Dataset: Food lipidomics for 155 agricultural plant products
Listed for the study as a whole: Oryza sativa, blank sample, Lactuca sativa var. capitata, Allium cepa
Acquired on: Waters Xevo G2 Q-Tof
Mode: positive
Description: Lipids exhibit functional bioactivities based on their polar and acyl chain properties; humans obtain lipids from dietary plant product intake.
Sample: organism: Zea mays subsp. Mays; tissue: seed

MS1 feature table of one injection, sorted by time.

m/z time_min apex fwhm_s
426.303 3.10 2.1e3 5
600.418 3.10 2.0e3 7
229.141 3.10 1.1e3 7
830.596 3.10 9.4e2 5
274.169 3.10 7.7e2 4
111.081 3.10 7.6e2 11
276.185 3.10 5.9e2 6
567.418 3.10 5.8e2 13
213.147 3.11 9.6e2 8
171.101 3.11 8.7e2 9
199.094 3.11 6.7e2 5
225.114 3.13 7.1e2 8
193.149 3.13 5.9e2 7
814.556 3.14 1.5e3 8
979.594 3.14 1.4e3 6
199.132 3.14 5.7e2 6
972.631 3.16 1.9e3 6
978.580 3.16 1.2e3 7
772.550 3.16 7.2e2 6
195.125 3.16 6.9e2 10
146.976 3.16 6.3e2 8
276.143 3.16 5.8e2 9
255.122 3.16 5.6e2 28
123.081 3.18 1.3e3 21
801.581 3.18 9.7e2 7
408.312 3.18 6.8e2 4
272.187 3.18 6.2e2 6
280.166 3.20 2.0e3 5
311.296 3.20 1.2e3 4
436.349 3.20 9.7e2 11
392.238 3.20 7.0e2 5
269.173 3.20 6.7e2 10
304.175 3.20 6.1e2 8
171.136 3.20 6.0e2 7
800.596 3.22 2.0e3 7
804.552 3.22 1.4e3 6
137.095 3.22 1.0e3 7
524.395 3.22 8.6e2 7
246.173 3.22 7.2e2 19
815.525 3.22 7.0e2 6
228.129 3.22 6.8e2 7
272.154 3.22 6.6e2 10
211.096 3.22 5.7e2 15
808.559 3.23 1.8e3 6
851.539 3.23 1.4e3 4
209.080 3.23 9.2e2 11
450.335 3.23 7.5e2 10
262.158 3.23 1.0e3 13
754.494 3.23 9.6e2 3
151.101 3.23 8.8e2 10
255.156 3.23 7.7e2 3
738.508 3.23 6.9e2 6
193.120 3.23 5.9e2 12
195.136 3.25 8.1e2 15
139.053 3.26 9.4e2 6
422.318 3.26 7.7e2 4
873.494 3.28 1.1e3 4
188.962 3.28 9.1e2 11
868.556 3.28 6.7e2 5
419.318 3.29 1.0e3 7
288.179 3.29 9.0e2 6
205.085 3.29 8.7e2 8
199.166 3.29 7.3e2 14
134.119 3.29 6.8e2 8
165.093 3.29 5.7e2 10
185.118 3.30 9.3e2 13
754.505 3.30 9.3e2 6
139.050 3.31 1.1e3 12
129.100 3.31 1.1e3 5
271.191 3.31 7.9e2 7
197.117 3.31 6.7e2 12
223.136 3.31 6.6e2 9
790.560 3.32 1.2e3 3
157.086 3.32 1.1e3 19
690.507 3.32 1.1e3 29
251.128 3.32 9.4e2 8
405.298 3.33 1.0e3 4
187.099 3.33 6.2e2 11
429.374 3.35 1.1e3 5
151.098 3.35 1.0e3 28
981.610 3.35 7.7e2 7
195.104 3.35 7.0e2 5
777.587 3.35 6.4e2 20
587.436 3.35 6.3e2 4
130.160 3.35 5.8e2 12
538.396 3.35 5.5e2 4
816.573 3.37 1.8e3 6
205.088 3.37 1.2e3 12
833.520 3.37 8.3e2 6
207.163 3.37 8.0e2 27
299.258 3.37 7.7e2 9
280.168 3.37 7.2e2 12
193.123 3.37 5.8e2 5
111.081 3.37 5.4e2 22
714.505 3.39 1.6e3 15
594.462 3.39 1.4e3 5
244.157 3.39 9.9e2 30
237.150 3.39 8.2e2 9
269.139 3.39 6.8e2 32
667.517 3.41 1.7e3 10
261.151 3.41 9.5e2 15
450.345 3.41 7.0e2 11
190.959 3.43 1.5e3 48
441.300 3.46 9.6e2 15
165.093 3.46 5.9e2 14
765.527 3.49 1.5e3 5
422.325 3.49 1.2e3 11
157.088 3.49 8.9e2 43
269.249 3.49 8.9e2 17
241.143 3.49 7.9e2 40
218.140 3.49 6.6e2 15
237.143 3.49 5.9e2 17
477.368 3.53 1.3e3 14
275.166 3.53 1.2e3 16
193.146 3.53 8.8e2 17
293.173 3.53 8.5e2 10
205.084 3.53 7.0e2 16
139.076 3.53 6.5e2 19
253.145 3.53 5.8e2 24
311.186 3.55 7.1e2 20
169.124 3.55 7.0e2 16
171.150 3.59 1.4e3 74
255.157 3.59 1.2e3 13
255.198 3.59 7.0e2 28
187.096 3.59 5.8e2 39
241.109 3.59 5.7e2 16
758.533 3.62 1.1e3 18
167.108 3.62 8.1e2 44
185.120 3.65 7.7e2 11
279.161 3.69 2.1e3 28
488.394 3.69 2.0e3 9
205.092 3.69 7.2e2 12
127.078 3.69 6.3e2 9
262.164 3.69 6.0e2 22
239.129 3.69 5.6e2 36
188.959 3.71 1.3e3 56
260.149 3.71 1.3e3 29
267.149 3.71 1.2e3 16
211.135 3.71 1.1e3 28
185.080 3.71 8.8e2 18
209.117 3.71 7.3e2 26
234.134 3.71 6.8e2 20
717.516 3.73 1.1e3 5
371.314 3.73 9.4e2 12
199.096 3.73 9.2e2 19
141.092 3.73 6.7e2 34
225.148 3.73 6.5e2 12
251.186 3.75 1.2e3 32
213.113 3.75 9.9e2 14
393.292 3.75 7.8e2 20
195.120 3.75 6.9e2 7
115.074 3.75 5.6e2 12
488.382 3.75 5.4e2 14
170.132 3.78 1.5e3 16
151.095 3.78 8.3e2 12
449.342 3.78 6.6e2 22
832.583 3.78 5.7e2 10
803.584 3.81 1.5e3 13
420.309 3.81 1.2e3 12
190.956 3.81 1.1e3 13
832.567 3.81 8.6e2 11
816.605 3.81 7.6e2 12
129.105 3.85 8.8e2 12
652.543 3.89 2.0e3 25
796.567 3.89 8.6e2 8
251.178 3.89 6.6e2 19
283.153 3.89 5.9e2 12
690.498 3.92 8.4e2 14
599.490 3.92 7.1e2 17
761.519 3.95 2.0e3 10
255.159 3.95 8.6e2 10
155.109 3.95 6.0e2 25
718.531 3.99 7.8e2 12
754.548 4.13 1.3e3 11
864.574 4.13 1.3e3 8
592.495 4.13 9.7e2 15
599.514 4.13 9.2e2 21
718.545 4.16 1.7e3 15
807.574 4.16 1.4e3 13
763.585 4.20 2.0e3 8
728.516 4.20 1.3e3 11
690.522 4.20 1.1e3 15
251.182 4.20 5.8e2 17
184.075 4.23 1.7e3 21
747.560 4.30 1.5e3 19
626.529 4.30 9.6e2 9
185.117 4.34 1.3e3 23
227.133 4.34 8.7e2 23
420.328 4.37 7.2e2 21
103.113 4.37 7.1e2 21
594.511 4.41 1.7e3 17
399.350 4.41 7.3e2 10
255.158 4.41 6.9e2 12
288.181 4.41 6.5e2 51
371.313 4.41 6.0e2 17
199.100 4.41 5.8e2 49
253.145 4.44 6.8e2 20
171.100 4.51 8.1e2 21
654.566 4.58 1.2e3 10
337.275 4.61 1.8e3 8
